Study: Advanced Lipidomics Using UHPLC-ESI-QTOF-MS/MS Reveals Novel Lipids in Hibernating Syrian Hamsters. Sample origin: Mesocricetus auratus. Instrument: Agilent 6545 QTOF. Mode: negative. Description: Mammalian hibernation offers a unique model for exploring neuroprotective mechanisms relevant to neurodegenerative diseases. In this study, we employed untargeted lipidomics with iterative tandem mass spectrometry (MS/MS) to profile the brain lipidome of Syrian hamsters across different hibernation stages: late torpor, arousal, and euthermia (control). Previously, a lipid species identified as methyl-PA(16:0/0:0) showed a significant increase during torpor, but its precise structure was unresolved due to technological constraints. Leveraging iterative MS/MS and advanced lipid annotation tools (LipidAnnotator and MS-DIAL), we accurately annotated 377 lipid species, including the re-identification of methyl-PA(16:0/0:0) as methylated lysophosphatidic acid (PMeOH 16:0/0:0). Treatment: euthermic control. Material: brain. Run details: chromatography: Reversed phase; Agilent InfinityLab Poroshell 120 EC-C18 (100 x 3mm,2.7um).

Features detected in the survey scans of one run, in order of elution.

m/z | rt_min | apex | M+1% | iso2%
143.991 | 12.06 | 1.5e3 | - | -
345.014 | 12.06 | 1.2e3 | - | -
443.258 | 12.06 | 1.1e3 | - | -
240.968 | 12.06 | 1.0e3 | - | -
183.004 | 12.06 | 1.0e3 | - | -
753.566 | 12.06 | 9.6e2 | - | -
511.016 | 12.07 | 5.9e3 | - | -
709.608 | 12.07 | 4.2e3 | - | -
455.278 | 12.07 | 3.4e3 | - | -
331.263 | 12.07 | 3.1e3 | - | -
622.476 | 12.07 | 2.4e3 | - | -
509.456 | 12.07 | 2.1e3 | - | -
682.590 | 12.07 | 1.9e3 | - | -
632.597 | 12.07 | 1.5e3 | - | -
717.010 | 12.07 | 1.4e3 | - | -
171.138 | 12.07 | 1.3e3 | - | -
841.001 | 12.07 | 1.2e3 | - | -
427.017 | 12.07 | 1.1e3 | - | -
1059.763 | 12.07 | 1.0e3 | - | -
239.066 | 12.08 | 2.7e3 | - | -
693.479 | 12.08 | 1.9e3 | - | -
1038.709 | 12.09 | 4.9e3 | 45 | -
840.692 | 12.09 | 3.8e3 | 59 | -
896.680 | 12.09 | 3.4e3 | - | -
396.392 | 12.09 | 3.3e3 | - | -
1060.685 | 12.09 | 2.5e3 | - | -
723.577 | 12.09 | 2.5e3 | - | -
978.683 | 12.09 | 2.4e3 | 57 | -
894.613 | 12.09 | 1.6e3 | - | -
1084.602 | 12.10 | 3.0e3 | 61 | -
812.615 | 12.10 | 2.8e3 | 47 | -
709.564 | 12.10 | 2.7e3 | 48 | -
994.716 | 12.10 | 2.5e3 | 51 | -
605.477 | 12.10 | 2.4e3 | - | -
974.658 | 12.10 | 2.4e3 | - | -
960.740 | 12.10 | 2.3e3 | 52 | -
730.575 | 12.10 | 2.1e3 | - | -
841.569 | 12.10 | 1.9e3 | - | -
900.711 | 12.10 | 1.5e3 | - | -
650.301 | 12.10 | 1.5e3 | - | -
1166.605 | 12.10 | 1.3e3 | - | -
903.690 | 12.10 | 1.2e3 | - | -
896.552 | 12.10 | 1.1e3 | - | -
732.304 | 12.10 | 1.0e3 | - | -
1029.770 | 12.10 | 3.1e3 | - | -
966.685 | 12.10 | 2.2e3 | 72 | -
944.658 | 12.10 | 2.1e3 | 62 | -
817.641 | 12.10 | 2.1e3 | - | -
523.472 | 12.10 | 1.9e3 | - | -
1152.868 | 12.10 | 1.6e3 | 83 | -
984.670 | 12.10 | 1.6e3 | - | -
868.604 | 12.10 | 1.4e3 | - | -
854.574 | 12.10 | 1.2e3 | - | -
1038.783 | 12.10 | 1.2e3 | - | -
383.173 | 12.10 | 9.1e2 | - | -
1610.290 | 12.11 | 4.0e3 | 107 | 61
908.602 | 12.11 | 3.0e3 | 64 | -
1104.868 | 12.11 | 2.9e3 | 83 | 52
906.603 | 12.11 | 2.6e3 | 60 | -
1118.884 | 12.11 | 2.6e3 | 73 | -
936.740 | 12.11 | 2.3e3 | 61 | -
1196.677 | 12.11 | 2.2e3 | 52 | -
557.493 | 12.11 | 2.1e3 | - | -
926.706 | 12.11 | 2.0e3 | 69 | -
1132.899 | 12.11 | 1.9e3 | - | -
1082.917 | 12.11 | 1.9e3 | 62 | -
1138.852 | 12.11 | 1.8e3 | - | -
1111.951 | 12.11 | 1.7e3 | - | -
871.626 | 12.11 | 1.6e3 | - | -
724.579 | 12.11 | 1.5e3 | - | -
786.606 | 12.11 | 1.4e3 | - | -
1132.706 | 12.11 | 1.4e3 | - | -
305.214 | 12.12 | 5.6e3 | 25 | -
1028.616 | 12.12 | 4.3e3 | 57 | 24
1154.688 | 12.12 | 3.0e3 | 60 | -
303.231 | 12.12 | 1.2e3 | - | -
704.577 | 12.12 | 1.1e3 | - | -
221.153 | 12.12 | 8.8e2 | - | -
595.540 | 12.13 | 4.2e3 | 46 | -
648.286 | 12.13 | 2.4e3 | - | -
962.756 | 12.13 | 2.2e3 | 70 | -
1110.618 | 12.13 | 1.9e3 | 138 | -
739.589 | 12.13 | 1.7e3 | - | -
1062.017 | 12.13 | 1.4e3 | - | -
312.298 | 12.13 | 1.2e3 | - | -
613.498 | 12.13 | 1.2e3 | - | -
1278.680 | 12.13 | 1.2e3 | 78 | -
890.626 | 12.14 | 4.3e3 | 54 | -
785.618 | 12.14 | 3.0e3 | - | -
867.596 | 12.14 | 1.8e3 | - | -
730.289 | 12.14 | 1.5e3 | - | -
399.310 | 12.14 | 1.4e3 | - | -
923.575 | 12.14 | 1.1e3 | - | -
631.506 | 12.15 | 3.4e3 | - | -
884.717 | 12.15 | 2.8e3 | - | -
861.678 | 12.15 | 2.4e3 | - | -
914.687 | 12.15 | 1.9e3 | - | -
972.630 | 12.15 | 1.9e3 | 76 | -
633.505 | 12.15 | 1.5e3 | - | -
1111.622 | 12.15 | 1.1e3 | - | -
338.239 | 12.15 | 1.0e3 | - | -
949.598 | 12.15 | 9.9e2 | - | -
309.279 | 12.15 | 9.4e2 | - | -
1192.621 | 12.15 | 8.9e2 | - | -
524.368 | 12.15 | 8.8e2 | - | -
780.638 | 12.15 | 8.2e2 | - | -
695.631 | 12.15 | 2.5e3 | - | -
834.657 | 12.15 | 2.3e3 | 60 | -
798.680 | 12.15 | 1.9e3 | 65 | -
768.669 | 12.15 | 1.9e3 | - | -
278.186 | 12.15 | 1.6e3 | - | -
294.179 | 12.15 | 1.1e3 | - | -
353.202 | 12.15 | 9.0e2 | - | -
566.522 | 12.15 | 8.6e2 | - | -
322.966 | 12.15 | 8.5e2 | - | -
668.616 | 12.16 | 3.9e3 | 49 | -
1004.766 | 12.16 | 2.0e3 | 81 | -
551.503 | 12.16 | 1.7e3 | - | -
744.625 | 12.16 | 1.6e3 | - | -
771.644 | 12.16 | 1.5e3 | - | -
899.696 | 12.16 | 1.4e3 | 70 | -
884.674 | 12.16 | 1.3e3 | - | -
415.306 | 12.16 | 1.1e3 | - | -
366.269 | 12.16 | 1.0e3 | - | -
418.325 | 12.16 | 8.8e2 | - | -
638.608 | 12.17 | 5.3e3 | 42 | -
1030.783 | 12.17 | 5.2e3 | 63 | 27
924.674 | 12.17 | 3.5e3 | 67 | -
836.696 | 12.17 | 2.0e3 | 60 | -
970.667 | 12.17 | 1.6e3 | - | -
685.538 | 12.17 | 1.1e3 | - | -
974.689 | 12.17 | 1.0e3 | - | -
893.608 | 12.17 | 9.5e2 | - | -
806.987 | 12.17 | 8.3e2 | - | -
1034.709 | 12.18 | 4.2e3 | 53 | -
981.771 | 12.18 | 3.6e3 | 35 | -
701.572 | 12.18 | 2.2e3 | 64 | -
1056.691 | 12.18 | 2.1e3 | - | -
738.658 | 12.18 | 2.0e3 | 44 | -
130.943 | 12.18 | 1.7e3 | - | -
829.640 | 12.18 | 1.3e3 | - | -
656.572 | 12.19 | 6.1e3 | 40 | 33
730.645 | 12.19 | 5.0e3 | 61 | -
930.885 | 12.19 | 4.5e3 | 58 | -
902.853 | 12.19 | 3.7e3 | 71 | 28
158.974 | 12.19 | 3.3e3 | - | -
726.540 | 12.19 | 3.2e3 | 60 | 100
736.644 | 12.19 | 1.6e3 | - | -
924.805 | 12.19 | 1.5e3 | 63 | -
972.806 | 12.19 | 1.2e3 | 94 | -
986.819 | 12.19 | 1.2e3 | - | -
741.636 | 12.19 | 9.4e2 | - | -
699.630 | 12.19 | 8.8e2 | - | -
734.593 | 12.20 | 3.9e3 | 45 | -
1038.786 | 12.20 | 2.9e3 | 73 | -
620.597 | 12.20 | 2.0e3 | - | -
938.821 | 12.20 | 1.1e3 | - | -
958.788 | 12.20 | 1.0e3 | 77 | -
854.708 | 12.20 | 4.8e3 | 55 | 18
793.655 | 12.20 | 3.1e3 | - | -
746.639 | 12.20 | 2.1e3 | 44 | -
665.527 | 12.20 | 1.9e3 | 48 | -
720.603 | 12.20 | 1.4e3 | - | -
690.638 | 12.20 | 1.2e3 | - | -
745.631 | 12.21 | 2.5e3 | - | -
664.623 | 12.21 | 1.9e3 | 54 | -
914.727 | 12.21 | 1.4e3 | 65 | -
742.653 | 12.21 | 1.4e3 | - | -
909.645 | 12.21 | 1.4e3 | - | -
720.649 | 12.21 | 1.1e3 | - | -
992.698 | 12.22 | 4.1e3 | 73 | -
826.632 | 12.22 | 3.6e3 | 51 | -
732.649 | 12.22 | 3.2e3 | 54 | -
988.676 | 12.22 | 2.9e3 | 62 | -
1040.803 | 12.22 | 2.9e3 | 67 | -
960.639 | 12.22 | 2.5e3 | 68 | -
1156.704 | 12.22 | 2.5e3 | 84 | -
1198.693 | 12.22 | 2.0e3 | 67 | -
908.628 | 12.22 | 1.8e3 | - | -
733.597 | 12.22 | 1.7e3 | - | -
1280.694 | 12.22 | 1.4e3 | 76 | -
607.565 | 12.22 | 1.3e3 | - | -
727.609 | 12.22 | 1.3e3 | - | -
1037.775 | 12.22 | 1.3e3 | - | -
1134.722 | 12.22 | 1.2e3 | - | -
946.672 | 12.22 | 1.1e3 | - | -
918.715 | 12.22 | 1.1e3 | - | -
1106.881 | 12.22 | 1.0e3 | - | -
1011.762 | 12.22 | 1.0e3 | - | -
807.604 | 12.23 | 5.7e3 | - | -
860.656 | 12.23 | 3.7e3 | 64 | -
809.611 | 12.23 | 2.4e3 | 40 | -
652.597 | 12.23 | 1.8e3 | 51 | -
911.640 | 12.23 | 1.7e3 | 47 | -
1469.946 | 12.23 | 1.5e3 | 86 | -
499.274 | 12.23 | 9.5e2 | - | -
1520.963 | 12.23 | 8.4e2 | - | -
876.671 | 12.24 | 5.7e3 | 55 | 42
800.616 | 12.24 | 4.4e3 | 48 | -
903.688 | 12.24 | 3.9e3 | 50 | -
